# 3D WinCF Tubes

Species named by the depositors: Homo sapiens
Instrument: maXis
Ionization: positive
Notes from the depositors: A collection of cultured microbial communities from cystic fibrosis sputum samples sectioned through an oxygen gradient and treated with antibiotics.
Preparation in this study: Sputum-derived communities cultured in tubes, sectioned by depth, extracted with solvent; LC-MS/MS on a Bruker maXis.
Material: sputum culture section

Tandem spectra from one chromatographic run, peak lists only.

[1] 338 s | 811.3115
* 161.0130 -> 7
* 167.0365 -> 9
* 184.0731 -> 11
* 203.0627 -> 7
* 250.0042 -> 8
* 310.8998 -> 6
* 316.7775 -> 7
* 367.2033 -> 7
* 409.1508 -> 7
* 414.8684 -> 7
* 425.0118 -> 7
* 425.1353 -> 100
* 425.2157 -> 12
* 426.1398 -> 19
* 427.1525 -> 15
* 439.2017 -> 9
* 452.0636 -> 8
* 545.0504 -> 8
* 648.0073 -> 7
* 653.2350 -> 7
* 657.1786 -> 7
* 694.8805 -> 7

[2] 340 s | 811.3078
* 150.0127 -> 8
* 164.0058 -> 7
* 184.0717 -> 17
* 223.0733 -> 7
* 286.1848 -> 7
* 288.7936 -> 7
* 313.1752 -> 9
* 393.0274 -> 7
* 410.8654 -> 10
* 425.1353 -> 100
* 426.1406 -> 40
* 426.1927 -> 7
* 427.1409 -> 19
* 427.3015 -> 8
* 501.0105 -> 11
* 511.1305 -> 8
* 559.2596 -> 7
* 629.5583 -> 9
* 637.1827 -> 9
* 698.7687 -> 8
* 699.4099 -> 8
* 700.4197 -> 9

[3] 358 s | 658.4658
* 81.0604 -> 7
* 126.0537 -> 6
* 213.0898 -> 6
* 242.2852 -> 14
* 243.2821 -> 6
* 244.2631 -> 100
* 245.2607 -> 21
* 245.2929 -> 6
* 246.2781 -> 5
* 348.8861 -> 6
* 394.7912 -> 6
* 397.7433 -> 6
* 401.0088 -> 6
* 405.1996 -> 5
* 438.1941 -> 6
* 444.8020 -> 8
* 459.1922 -> 6
* 518.0799 -> 6
* 521.1406 -> 6
* 522.6509 -> 6
* 564.3580 -> 6
* 630.0773 -> 8

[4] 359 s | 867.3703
* 149.0330 -> 6
* 184.0729 -> 5
* 186.0742 -> 6
* 207.9928 -> 5
* 272.0246 -> 7
* 291.1495 -> 5
* 415.0057 -> 5
* 422.9729 -> 6
* 437.1978 -> 12
* 438.1874 -> 5
* 452.8377 -> 5
* 453.1655 -> 100
* 454.1720 -> 15
* 455.1680 -> 26
* 457.3194 -> 5
* 563.1869 -> 6
* 585.0297 -> 6
* 591.5339 -> 4
* 683.9552 -> 5
* 810.5266 -> 5
* 810.6680 -> 5
* 817.3322 -> 5

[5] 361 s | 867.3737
* 167.0726 -> 4
* 265.2546 -> 5
* 328.7162 -> 4
* 437.1944 -> 18
* 437.2836 -> 4
* 439.1479 -> 4
* 453.1674 -> 100
* 454.1715 -> 35
* 455.1693 -> 14
* 556.6964 -> 4

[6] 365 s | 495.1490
* 107.0852 -> 9
* 119.0907 -> 10
* 124.9885 -> 10
* 131.0663 -> 12
* 161.0104 -> 10
* 184.0649 -> 8
* 239.0592 -> 9
* 249.1497 -> 9
* 251.0643 -> 10
* 259.0647 -> 10
* 265.0761 -> 13
* 269.0981 -> 11
* 383.8010 -> 9
* 393.0037 -> 12
* 414.7831 -> 12
* 432.6808 -> 10
* 437.1938 -> 100
* 437.8443 -> 8
* 438.1959 -> 35
* 439.1847 -> 9
* 440.1977 -> 8
* 453.1502 -> 8

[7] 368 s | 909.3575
* 437.1943 -> 100
* 438.1955 -> 26
* 439.2006 -> 8
* 491.1433 -> 5
* 495.1518 -> 20
* 497.1499 -> 8
* 498.1647 -> 5
* 499.1614 -> 19

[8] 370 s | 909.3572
* 175.1304 -> 11
* 185.1320 -> 9
* 258.8156 -> 11
* 267.1649 -> 11
* 286.9793 -> 9
* 430.0885 -> 9
* 436.2282 -> 11
* 437.0590 -> 13
* 437.1917 -> 100
* 437.2502 -> 12
* 438.1949 -> 50
* 443.1645 -> 9
* 459.1201 -> 9
* 494.3279 -> 9
* 495.1490 -> 21
* 495.2078 -> 11
* 497.1412 -> 22
* 525.9422 -> 9
* 627.0176 -> 11
* 674.8007 -> 10
* 748.6359 -> 10
* 891.1638 -> 9

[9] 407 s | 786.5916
* 109.1087 -> 21
* 124.9425 -> 20
* 127.0825 -> 15
* 131.0892 -> 13
* 134.0187 -> 11
* 146.9774 -> 11
* 172.0320 -> 14
* 183.0174 -> 17
* 184.0723 -> 100
* 184.1001 -> 11
* 185.0832 -> 11
* 189.0146 -> 12
* 207.2025 -> 12
* 308.1858 -> 11
* 432.9210 -> 11
* 484.2711 -> 13
* 571.3120 -> 15
* 589.8774 -> 11
* 605.5577 -> 22
* 629.5885 -> 13
* 647.6054 -> 18
* 726.5253 -> 15

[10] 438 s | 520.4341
* 98.9809 -> 10
* 104.1068 -> 12
* 125.0001 -> 10
* 135.0492 -> 11
* 184.0745 -> 63
* 193.0533 -> 8
* 223.1711 -> 8
* 230.9381 -> 8
* 233.0697 -> 9
* 241.0303 -> 9
* 242.2834 -> 100
* 243.2863 -> 21
* 244.2880 -> 8
* 245.2955 -> 11
* 263.1538 -> 8
* 278.8970 -> 12
* 301.1452 -> 10
* 302.0567 -> 10
* 344.8317 -> 9
* 393.2991 -> 8
* 452.7311 -> 9
* 501.4374 -> 9

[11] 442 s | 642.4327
* 133.0876 -> 38
* 134.0877 -> 12
* 211.1499 -> 10
* 212.9911 -> 11
* 217.1454 -> 10
* 267.1777 -> 10
* 272.0805 -> 9
* 279.8109 -> 10
* 294.9782 -> 11
* 299.1067 -> 11
* 301.1400 -> 79
* 301.8738 -> 11
* 302.1480 -> 14
* 316.9614 -> 9
* 363.7828 -> 10
* 364.2813 -> 100
* 364.3556 -> 9
* 365.2849 -> 53
* 367.2506 -> 9
* 459.2789 -> 17
* 526.2783 -> 16
* 572.4385 -> 12

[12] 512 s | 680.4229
* 99.1174 -> 15
* 108.8782 -> 13
* 113.0536 -> 15
* 184.0693 -> 50
* 235.9709 -> 15
* 265.2638 -> 13
* 325.1319 -> 14
* 325.2179 -> 14
* 326.2656 -> 14
* 350.2274 -> 18
* 439.2095 -> 14
* 529.3138 -> 13
* 537.5203 -> 15
* 538.5716 -> 18
* 551.3315 -> 21
* 607.3853 -> 22
* 607.4399 -> 13
* 610.3683 -> 13
* 626.2353 -> 15
* 647.2729 -> 13
* 663.4547 -> 15
* 680.4216 -> 100

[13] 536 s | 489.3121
* 106.1143 -> 9
* 127.0734 -> 9
* 131.0708 -> 10
* 137.1272 -> 11
* 181.1021 -> 8
* 201.0509 -> 12
* 205.8653 -> 9
* 230.1383 -> 9
* 233.0759 -> 10
* 233.1821 -> 9
* 251.0465 -> 18
* 285.1498 -> 8
* 299.1478 -> 8
* 307.1103 -> 12
* 345.2823 -> 9
* 363.1643 -> 9
* 392.2552 -> 8
* 395.3164 -> 9
* 419.2200 -> 7
* 455.2812 -> 8
* 487.3233 -> 8
* 489.3140 -> 100

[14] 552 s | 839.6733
* 74.9446 -> 10
* 145.0964 -> 9
* 184.0729 -> 100
* 185.0751 -> 16
* 252.2819 -> 11
* 264.2685 -> 19
* 305.9814 -> 18
* 546.2531 -> 9
* 577.6490 -> 10
* 579.6000 -> 9
* 599.5036 -> 22
* 652.5972 -> 10
* 655.6145 -> 16
* 760.6074 -> 9
* 778.6024 -> 12
* 780.5910 -> 18
* 782.5748 -> 30
* 783.5478 -> 13
* 784.5919 -> 10
* 836.6758 -> 11
* 837.5959 -> 10
* 837.6733 -> 13

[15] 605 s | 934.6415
* 415.1771 -> 52
* 416.1821 -> 14
* 471.2365 -> 45
* 472.2383 -> 18
* 527.3005 -> 68
* 528.3027 -> 45
* 563.2269 -> 14
* 581.2407 -> 54
* 584.3572 -> 17
* 619.2880 -> 19
* 637.3002 -> 91
* 638.3022 -> 32
* 639.4263 -> 23
* 640.4277 -> 16
* 675.3546 -> 27
* 676.3535 -> 15
* 693.3642 -> 100
* 694.3658 -> 29
* 696.3645 -> 14
* 731.4178 -> 23
* 749.4245 -> 67
* 750.4278 -> 17

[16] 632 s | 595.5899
* 89.0573 -> 17
* 113.0915 -> 11
* 142.0733 -> 11
* 151.0832 -> 13
* 157.0817 -> 14
* 167.0798 -> 13
* 188.0969 -> 12
* 190.0431 -> 14
* 205.1041 -> 13
* 216.1501 -> 15
* 243.9336 -> 13
* 247.1733 -> 12
* 283.2793 -> 14
* 309.3301 -> 12
* 310.3124 -> 100
* 311.3148 -> 28
* 327.3337 -> 16
* 328.3524 -> 11
* 339.2833 -> 12
* 340.3584 -> 14
* 562.4504 -> 12
* 593.4153 -> 15

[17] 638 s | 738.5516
* 107.0524 -> 6
* 120.9770 -> 5
* 123.1227 -> 5
* 131.0346 -> 6
* 164.0078 -> 9
* 175.0831 -> 6
* 177.1064 -> 5
* 183.9007 -> 5
* 184.0721 -> 33
* 185.0837 -> 5
* 203.1195 -> 6
* 248.0155 -> 5
* 278.2306 -> 5
* 299.3098 -> 5
* 314.2811 -> 5
* 341.3159 -> 5
* 556.4993 -> 6
* 615.5914 -> 5
* 645.4395 -> 6
* 673.5118 -> 5
* 735.4615 -> 5
* 738.5497 -> 100

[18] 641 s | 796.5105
* 87.0435 -> 16
* 92.8661 -> 15
* 184.0723 -> 25
* 186.1228 -> 14
* 197.0817 -> 15
* 215.1722 -> 15
* 232.1539 -> 13
* 260.1726 -> 15
* 264.2719 -> 13
* 283.2660 -> 15
* 544.5110 -> 13
* 590.4702 -> 12
* 619.5682 -> 13
* 638.9945 -> 13
* 672.4823 -> 12
* 735.4427 -> 15
* 738.5443 -> 100
* 739.5498 -> 31
* 740.7137 -> 14
* 741.0005 -> 13
* 793.4766 -> 17
* 794.4929 -> 21

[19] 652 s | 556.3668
* 87.0446 -> 49
* 129.0621 -> 54
* 133.0835 -> 57
* 158.9635 -> 53
* 177.1087 -> 100
* 184.8855 -> 48
* 229.1380 -> 60
* 233.1729 -> 56
* 244.2103 -> 62
* 278.1637 -> 68
* 286.3123 -> 48
* 299.1923 -> 51
* 303.0178 -> 48
* 313.9493 -> 71
* 327.2034 -> 50
* 339.8331 -> 70
* 358.1850 -> 50
* 471.0024 -> 58
* 495.2555 -> 52
* 541.0147 -> 50
* 554.5068 -> 56
* 554.5602 -> 50

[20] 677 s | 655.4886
* 121.0621 -> 16
* 151.1518 -> 15
* 166.1230 -> 15
* 173.0973 -> 16
* 197.0819 -> 15
* 207.0736 -> 22
* 214.1007 -> 14
* 218.9182 -> 16
* 219.1683 -> 13
* 225.0776 -> 25
* 226.0798 -> 13
* 229.1593 -> 13
* 243.2112 -> 13
* 283.2634 -> 13
* 297.2735 -> 18
* 313.2736 -> 20
* 338.0693 -> 16
* 365.2287 -> 14
* 385.1731 -> 13
* 477.3141 -> 13
* 618.6128 -> 13
* 655.4875 -> 100

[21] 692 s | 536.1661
* 140.9784 -> 11
* 147.0640 -> 20
* 216.9518 -> 12
* 239.0916 -> 12
* 281.0540 -> 36
* 281.2946 -> 41
* 282.2787 -> 100
* 283.2809 -> 19
* 299.0635 -> 29
* 299.3056 -> 33
* 300.0609 -> 13
* 300.3115 -> 30
* 359.0411 -> 12
* 399.1671 -> 12
* 402.8773 -> 11
* 405.4510 -> 11
* 409.4235 -> 11
* 415.0381 -> 38
* 416.0352 -> 18
* 477.2210 -> 16
* 521.0062 -> 15
* 534.5789 -> 11

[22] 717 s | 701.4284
* 131.0365 -> 10
* 131.0822 -> 9
* 177.1668 -> 10
* 184.0746 -> 28
* 266.2714 -> 10
* 328.7368 -> 9
* 333.2040 -> 9
* 421.2896 -> 9
* 497.2789 -> 11
* 512.2626 -> 14
* 568.3433 -> 10
* 569.3331 -> 17
* 576.4962 -> 15
* 580.8101 -> 9
* 624.3834 -> 9
* 625.3978 -> 9
* 645.3651 -> 100
* 645.4881 -> 10
* 645.5588 -> 9
* 646.3677 -> 32
* 647.3667 -> 10
* 648.4005 -> 11

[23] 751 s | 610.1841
* 147.0660 -> 8
* 149.0450 -> 14
* 221.0852 -> 32
* 223.0807 -> 9
* 239.0975 -> 20
* 241.0912 -> 9
* 264.2665 -> 9
* 266.9973 -> 10
* 281.0507 -> 20
* 283.0466 -> 8
* 285.0104 -> 23
* 299.0620 -> 13
* 300.0609 -> 14
* 301.0600 -> 8
* 355.0701 -> 100
* 356.0688 -> 42
* 357.0667 -> 15
* 400.9881 -> 10
* 418.9945 -> 14
* 419.9945 -> 7
* 531.7424 -> 7
* 610.1899 -> 8

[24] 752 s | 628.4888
* 87.0464 -> 9
* 115.0747 -> 8
* 133.0995 -> 8
* 157.1265 -> 8
* 179.1888 -> 8
* 225.0607 -> 8
* 226.9477 -> 9
* 257.2661 -> 8
* 313.2714 -> 20
* 314.2810 -> 11
* 411.4410 -> 8
* 435.0238 -> 8
* 447.2613 -> 8
* 482.9979 -> 8
* 558.4174 -> 7
* 558.4832 -> 8
* 560.5029 -> 100
* 561.5059 -> 46
* 563.5684 -> 7
* 593.4948 -> 16
* 625.3892 -> 9
* 625.5632 -> 12

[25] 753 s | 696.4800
* 57.9833 -> 5
* 115.0774 -> 6
* 117.0951 -> 7
* 165.0109 -> 5
* 202.1211 -> 5
* 257.8289 -> 4
* 279.9748 -> 5
* 295.1499 -> 6
* 296.3054 -> 4
* 359.2098 -> 5
* 369.3981 -> 5
* 383.2223 -> 5
* 439.3988 -> 6
* 533.3458 -> 5
* 560.5023 -> 100
* 561.5037 -> 30
* 562.5104 -> 13
* 575.5170 -> 5
* 597.2650 -> 6
* 631.6021 -> 5
* 633.5521 -> 5
* 694.6284 -> 14

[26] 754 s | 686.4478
* 99.0763 -> 11
* 99.1099 -> 11
* 125.1340 -> 10
* 131.0736 -> 10
* 133.0887 -> 13
* 177.1122 -> 17
* 185.0811 -> 12
* 239.0509 -> 13
* 272.2749 -> 11
* 317.1996 -> 18
* 319.2292 -> 10
* 341.1955 -> 11
* 362.7307 -> 11
* 434.3256 -> 10
* 560.5007 -> 100
* 561.5015 -> 59
* 561.6852 -> 12
* 562.4440 -> 11
* 609.3989 -> 10
* 619.5079 -> 10
* 683.9458 -> 11
* 684.5948 -> 13

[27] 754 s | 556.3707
* 87.0413 -> 75
* 161.0614 -> 83
* 175.0336 -> 67
* 176.0159 -> 60
* 189.1272 -> 71
* 213.1920 -> 59
* 223.0949 -> 71
* 226.0531 -> 85
* 242.2798 -> 59
* 250.1118 -> 75
* 308.7558 -> 69
* 333.1469 -> 63
* 386.4435 -> 97
* 425.4025 -> 65
* 509.3990 -> 65
* 552.6292 -> 76
* 553.8495 -> 61
* 554.3530 -> 61
* 554.4449 -> 61
* 554.5712 -> 100
* 554.6826 -> 61
* 556.3734 -> 68

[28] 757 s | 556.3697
* 88.0490 -> 34
* 90.9754 -> 36
* 101.0704 -> 41
* 132.0397 -> 34
* 133.0822 -> 47
* 176.0678 -> 36
* 205.0985 -> 41
* 229.1469 -> 41
* 250.1513 -> 35
* 300.2831 -> 32
* 328.2108 -> 47
* 355.1999 -> 30
* 370.3558 -> 42
* 393.2159 -> 31
* 412.3125 -> 36
* 486.1486 -> 32
* 487.3152 -> 32
* 508.2125 -> 34
* 532.4665 -> 47
* 539.5403 -> 30
* 553.8513 -> 32
* 554.5755 -> 100

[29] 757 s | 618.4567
* 80.9472 -> 12
* 82.9448 -> 14
* 101.0881 -> 14
* 135.0372 -> 11
* 150.0413 -> 10
* 177.1029 -> 12
* 194.9992 -> 12
* 205.0040 -> 14
* 217.1884 -> 11
* 264.2698 -> 11
* 376.2968 -> 11
* 394.2129 -> 12
* 502.4065 -> 11
* 547.3429 -> 11
* 554.5379 -> 11
* 560.4999 -> 100
* 561.0545 -> 11
* 561.5010 -> 32
* 562.5032 -> 15
* 563.4963 -> 14
* 601.5141 -> 12
* 616.5771 -> 13

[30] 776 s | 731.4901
* 87.0438 -> 6
* 184.0738 -> 10
* 607.3886 -> 4
* 685.4393 -> 8
* 686.4376 -> 100
* 687.4413 -> 54
* 688.4432 -> 10
* 689.4574 -> 6
